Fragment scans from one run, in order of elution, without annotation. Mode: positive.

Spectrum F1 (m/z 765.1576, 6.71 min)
#m/z,intensidad
268.997,6
283.048,8
284.051,6
343.017,8
344.015,7
355.069,9
356.070,16
357.067,29
358.066,30
359.066,17
360.066,10
371.101,11
372.100,19
373.099,42
374.098,42
375.096,18
376.098,12
431.085,11
432.087,15
433.082,9
434.079,6
447.120,11
448.118,18
449.114,11
450.113,8
579.532,79
580.534,217
765.163,999

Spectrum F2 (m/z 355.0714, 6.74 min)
#m/z,intensidad
73.045,114
250.963,98
250.974,108
266.995,545
294.926,47
294.978,63
299.177,63
321.319,33
338.338,258
338.362,42
339.030,17
355.069,999

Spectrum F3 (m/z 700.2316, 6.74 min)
#m/z,intensidad
147.065,20
147.081,33
207.028,22
221.088,16
223.063,23
266.996,71
281.052,148
283.044,19
297.083,83
341.015,149
341.054,15
355.069,495
371.103,373
400.964,17
415.049,22
427.307,119
429.083,102
431.105,23
445.116,163
447.144,23
503.116,53
519.143,82
537.482,134
537.511,37
551.494,26
580.541,20
593.150,87
700.238,999

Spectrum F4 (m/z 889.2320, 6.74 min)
#m/z,intensidad
147.066,50
207.032,46
221.082,86
281.047,128
295.111,92
341.015,232
355.072,414
369.131,21
371.098,55
400.984,43
429.087,999
503.097,32
503.129,56
577.136,111
651.138,118
873.183,89

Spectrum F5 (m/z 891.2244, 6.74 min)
#m/z,intensidad
207.037,15
221.086,73
222.081,21
250.966,22
266.999,32
268.983,12
281.052,81
283.048,65
295.099,24
341.024,82
342.021,39
343.003,13
343.022,39
355.068,230
356.060,70
356.079,20
357.060,66
357.082,66
417.035,29
429.092,318
430.085,123
430.103,86
431.088,262
653.105,36
653.138,18
787.136,20
875.199,84
891.234,999

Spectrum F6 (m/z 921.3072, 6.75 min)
#m/z,intensidad
503.119,199
796.214,999
861.428,260
886.290,264
921.321,537

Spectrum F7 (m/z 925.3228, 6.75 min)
#m/z,intensidad
221.084,69
223.063,116
266.999,136
267.999,61
281.050,292
282.051,151
297.082,110
298.081,53
341.017,346
342.018,235
355.069,905
356.070,676
371.100,999
372.101,765
415.035,50
416.034,45
429.088,778
430.089,737
445.119,601
446.120,586
503.104,122
504.107,155
519.135,123
520.139,152
578.120,46
652.146,78
874.204,56
890.232,896

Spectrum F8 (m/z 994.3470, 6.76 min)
#m/z,intensidad
86.069,13
88.073,17
88.113,147
371.109,12
429.107,10
608.996,12
670.981,33
671.038,8
821.037,27
821.070,37
821.103,27
959.211,10
959.245,27
959.278,72
994.340,999

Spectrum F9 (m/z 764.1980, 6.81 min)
#m/z,intensidad
223.063,24
224.064,14
225.061,23
267.000,14
268.996,19
281.050,27
282.051,21
283.048,41
299.080,16
343.016,15
355.070,55
356.070,58
357.067,147
358.068,55
359.066,51
371.101,65
372.101,70
373.099,184
374.100,69
375.097,70
430.089,13
431.087,45
432.087,21
433.085,27
447.117,20
449.112,18
579.534,539
764.198,999

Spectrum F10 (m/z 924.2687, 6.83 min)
#m/z,intensidad
207.032,7
221.084,12
223.064,20
266.999,26
281.051,65
297.082,21
341.018,81
355.070,278
371.101,256
415.037,13
429.088,225
445.119,175
463.131,6
503.107,41
519.138,48
577.127,11
593.155,9
651.143,13
667.174,7
873.203,7
889.230,152
921.321,8
924.269,999

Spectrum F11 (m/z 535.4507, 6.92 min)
#m/z,intensidad
88.110,29
89.116,23
145.106,41
147.064,98
149.027,31
195.096,20
207.035,46
221.076,44
265.018,58
265.039,38
281.050,999
307.098,25
326.955,33
326.971,60
341.018,123
355.073,22
415.033,284
419.245,24
440.131,43
475.316,38
475.410,57
503.106,315
519.135,94
519.155,45

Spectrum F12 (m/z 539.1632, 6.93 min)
#m/z,intensidad
147.065,32
148.064,23
149.062,18
221.082,13
223.073,25
224.074,13
261.117,12
267.013,14
281.050,102
282.050,165
283.049,200
284.048,165
327.967,33
328.958,23
328.975,12
329.965,44
341.021,9
342.018,17
343.015,22
344.021,15
416.035,23
417.034,51
418.032,129
505.115,21
506.105,230
522.135,205
537.446,9
539.164,999

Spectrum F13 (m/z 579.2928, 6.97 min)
#m/z,intensidad
301.141,999
579.291,213

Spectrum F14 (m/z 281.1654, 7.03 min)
#m/z,intensidad
121.029,37
122.031,35
123.041,25
149.024,575
150.026,885
151.028,999
205.085,46
206.087,80
207.091,219
281.164,287

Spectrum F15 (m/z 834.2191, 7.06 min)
#m/z,intensidad
207.033,9
223.063,30
266.998,32
281.049,86
297.082,25
341.015,89
355.069,262
371.100,303
415.034,8
429.088,140
445.118,200
447.094,15
503.106,21
519.133,22
834.218,999

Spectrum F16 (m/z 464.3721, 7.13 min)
#m/z,intensidad
74.099,999
88.111,44
341.011,173
343.007,260
429.102,776
431.075,389

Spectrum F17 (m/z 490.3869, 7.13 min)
#m/z,intensidad
83.080,20
100.114,816
490.384,999

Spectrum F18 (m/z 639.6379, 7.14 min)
#m/z,intensidad
88.113,326
252.271,8
264.266,74
282.283,9
504.511,8
516.507,19
534.521,246
552.531,105
639.637,999

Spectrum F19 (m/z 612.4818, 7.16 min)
#m/z,intensidad
59.063,779
139.037,64
185.040,74
253.283,69
263.237,105
264.266,270
265.273,259
281.055,109
281.246,136
313.282,74
355.077,163
444.187,91
465.393,175
487.054,95
517.505,123
534.514,150
535.527,999
536.540,175
549.456,101
552.537,102
553.515,76
553.549,245
556.306,127
577.509,304
577.532,78
595.454,106
595.530,211
610.653,120

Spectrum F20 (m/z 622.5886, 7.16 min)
#m/z,intensidad
71.059,855
327.082,270
605.477,368
605.496,999

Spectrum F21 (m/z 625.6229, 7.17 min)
#m/z,intensidad
74.098,237
88.109,20
252.260,17
264.265,230
282.276,114
504.522,35
516.491,48
534.506,207
534.528,551
552.356,12
552.507,86
552.532,168
552.549,37
625.621,999

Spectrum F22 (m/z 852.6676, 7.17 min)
#m/z,intensidad
281.050,21
301.140,53
355.068,50
371.095,64
445.123,39
446.119,22
574.514,999
852.661,237

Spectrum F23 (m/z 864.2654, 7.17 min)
#m/z,intensidad
207.031,7
221.085,15
223.067,15
237.080,69
266.999,14
281.052,67
297.080,15
311.097,7
326.963,9
341.018,59
355.069,289
371.103,177
415.026,8
415.046,7
429.088,96
445.118,113
503.102,38
519.136,31
577.122,26
593.159,8
815.210,151
829.213,21
829.243,8
861.538,13
864.260,999

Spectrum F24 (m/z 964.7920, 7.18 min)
#m/z,intensidad
413.263,198
574.515,999
964.788,554

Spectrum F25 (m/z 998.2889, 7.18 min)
#m/z,intensidad
147.065,23
207.031,31
221.083,61
223.063,81
266.998,98
281.050,261
295.102,29
297.081,87
341.016,233
355.068,498
369.121,23
371.099,685
415.035,67
429.086,559
445.117,592
503.104,429
519.135,171
577.123,30
593.152,45
651.142,30
667.173,22
725.157,52
741.191,43
947.214,53
963.245,527
995.099,35
998.281,999

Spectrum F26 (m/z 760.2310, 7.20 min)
#m/z,intensidad
147.068,9
184.070,23
207.028,12
221.085,14
223.062,23
266.997,37
281.049,107
282.054,9
297.079,28
341.017,80
355.070,307
357.085,23
371.103,266
400.985,14
415.038,30
429.086,124
429.109,22
445.121,131
503.107,39
505.090,14
519.138,17
574.514,58
637.105,17
653.111,25
653.132,16
700.481,27
742.205,12
760.225,999

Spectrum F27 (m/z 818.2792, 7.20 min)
#m/z,intensidad
147.065,8
207.030,6
221.082,11
223.061,12
266.998,15
281.051,144
297.083,15
326.967,8
341.018,91
355.070,182
371.098,161
415.031,31
429.087,152
445.122,92
503.104,164
519.133,27
574.498,9
725.178,5
741.191,191
818.274,999

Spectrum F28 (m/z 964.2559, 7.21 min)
#m/z,intensidad
147.066,27
207.031,20
221.083,52
267.006,16
281.050,187
282.052,64
295.103,20
341.017,101
342.015,49
355.070,138
356.070,80
413.265,142
415.042,63
416.030,18
429.086,223
430.087,155
503.105,177
504.113,154
574.514,810
651.131,16
652.166,33
725.169,17
726.137,16
948.195,24
964.247,999

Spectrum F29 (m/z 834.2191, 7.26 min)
#m/z,intensidad
207.032,22
223.064,75
266.999,71
281.051,162
297.082,53
299.062,12
341.018,174
355.070,453
371.101,599
415.035,17
429.088,289
445.120,404
447.097,40
503.107,47
519.138,62
831.561,12
834.217,999

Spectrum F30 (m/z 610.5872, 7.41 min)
#m/z,intensidad
59.062,73
88.112,9
221.097,14
264.278,9
266.997,18
267.005,6
281.043,38
283.262,41
326.975,7
355.069,122
356.076,14
400.977,6
543.521,30
561.543,14
575.521,17
593.373,18
593.547,31
593.574,13
610.583,999

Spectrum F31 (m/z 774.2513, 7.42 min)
#m/z,intensidad
147.067,6
207.036,8
221.084,13
223.062,16
266.996,22
281.048,56
297.083,40
341.013,63
355.069,237
371.099,271
415.030,10
429.087,109
445.122,165
503.115,13
519.136,35
593.144,18
667.165,8
764.530,11
774.249,999

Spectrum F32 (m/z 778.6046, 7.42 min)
#m/z,intensidad
59.065,12
221.045,12
283.259,16
357.070,13
372.108,15
373.096,10
473.324,16
579.531,465
720.549,263
743.615,41
743.648,15
761.647,9
778.604,999

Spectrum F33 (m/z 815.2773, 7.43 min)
#m/z,intensidad
59.062,47
281.055,20
355.062,51
764.527,41
782.183,25
798.178,17
798.218,34
815.269,999

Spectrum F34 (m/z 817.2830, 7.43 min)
#m/z,intensidad
59.062,59
369.125,38
758.537,27
795.043,28
800.263,14
817.274,999

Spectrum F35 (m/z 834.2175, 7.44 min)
#m/z,intensidad
207.032,9
223.063,24
266.999,26
281.051,54
297.081,20
341.019,47
355.069,207
371.101,222
429.088,82
445.119,104
447.097,18
503.091,6
519.142,7
727.142,7
834.216,999

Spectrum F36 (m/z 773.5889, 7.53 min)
#m/z,intensidad
111.093,30
184.072,121
492.338,30
579.530,49
601.507,68
725.504,108
762.595,999
763.609,99
763.638,27
773.585,220

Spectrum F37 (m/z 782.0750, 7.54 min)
#m/z,intensidad
346.018,7
357.685,9
433.263,6
434.272,10
492.266,6
492.340,181
492.809,22
493.342,51
579.541,24
580.547,12
646.938,33
646.971,7
715.442,8
741.494,18
743.486,11
762.594,16
765.331,11
779.590,5
782.073,999

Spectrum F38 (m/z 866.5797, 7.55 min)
#m/z,intensidad
304.264,40
305.262,35
579.537,54
601.515,102
725.510,148
778.552,31
779.554,302
784.576,853
785.318,20
863.817,32
866.585,999

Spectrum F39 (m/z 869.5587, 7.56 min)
#m/z,intensidad
601.513,41
725.509,104
784.575,601
825.578,19
869.554,999

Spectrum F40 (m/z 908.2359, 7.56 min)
#m/z,intensidad
207.030,7
223.063,21
266.998,25
281.051,68
297.081,25
299.060,7
341.018,78
355.069,240
371.100,266
415.037,11
429.087,125
445.117,180
447.098,6
503.107,22
519.138,32
521.119,12
908.236,999

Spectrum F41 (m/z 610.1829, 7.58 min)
#m/z,intensidad
73.048,15
147.066,28
221.084,133
266.999,122
281.051,146
326.966,26
355.070,674
371.100,26
400.985,76
415.036,57
489.056,31
577.125,36
610.182,999

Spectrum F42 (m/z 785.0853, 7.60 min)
#m/z,intensidad
146.981,202
455.251,45
579.534,326
580.535,200
601.514,660
602.520,486
725.507,999
726.509,869
785.079,622

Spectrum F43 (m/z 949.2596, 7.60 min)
#m/z,intensidad
59.060,62
287.146,34
663.471,68
664.459,51
725.499,53
784.577,129
784.608,185
785.569,18
785.596,55
786.590,18
843.523,77
949.249,999

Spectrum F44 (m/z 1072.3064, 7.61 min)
#m/z,intensidad
147.065,13
207.032,18
221.084,48
223.063,40
266.999,58
281.050,171
295.102,24
297.082,51
341.017,154
355.069,419
369.121,16
371.100,489
415.035,43
429.087,377
445.118,439
503.106,249
519.138,112
577.124,81
593.156,24
667.174,23
725.162,12
741.188,18
799.181,33
815.208,37
1021.239,47
1037.266,457
1068.879,27
1072.302,999

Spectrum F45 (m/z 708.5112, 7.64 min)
#m/z,intensidad
439.202,22
495.264,91
551.326,123
607.389,181
663.450,388
708.507,999

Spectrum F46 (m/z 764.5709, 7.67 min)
#m/z,intensidad
102.129,601
184.074,642
185.077,163
186.078,75
495.265,40
551.332,64
579.535,999
607.391,116
663.450,437
762.155,48

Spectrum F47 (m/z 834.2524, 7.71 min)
#m/z,intensidad
147.064,7
207.031,9
221.085,8
223.063,13
267.000,28
281.051,58
297.080,17
326.962,5
341.018,73
355.070,217
357.078,11
371.101,222
415.029,5
415.048,5
429.089,113
445.119,138
447.089,6
489.056,9
503.103,11
519.140,14
685.438,6
711.102,9
727.130,5
727.152,10
739.118,6
774.384,7
817.196,10
834.243,999

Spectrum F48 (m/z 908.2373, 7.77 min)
#m/z,intensidad
207.031,14
223.063,45
266.999,58
281.051,145
297.082,57
299.060,14
341.017,149
355.069,399
371.101,525
415.035,20
429.088,248
445.119,370
447.098,15
503.105,55
519.136,83
521.117,26
905.337,12
908.234,999

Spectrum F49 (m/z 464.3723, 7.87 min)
#m/z,intensidad
74.098,479
88.113,36
109.103,13
149.023,24
207.028,67
223.063,58
341.023,127
343.007,28
343.017,74
382.388,17
382.408,48
391.289,104
429.075,25
429.099,36
447.113,64
447.160,27
464.374,999

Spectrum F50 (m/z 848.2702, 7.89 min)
#m/z,intensidad
147.065,6
207.028,8
221.081,5
223.063,8
267.001,24
281.049,51
297.084,19
341.020,78
355.070,202
371.101,267
415.035,10
429.090,96
445.120,143
503.104,25
519.138,39
593.170,6
848.268,999

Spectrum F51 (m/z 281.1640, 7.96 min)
#m/z,intensidad
121.028,77
122.028,23
123.036,27
149.024,479
150.027,846
151.029,999
205.082,47
205.092,23
206.085,101
207.090,262
281.164,415

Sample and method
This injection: material: lipid standards; run type: standard; method: QTOF positive mode
Title: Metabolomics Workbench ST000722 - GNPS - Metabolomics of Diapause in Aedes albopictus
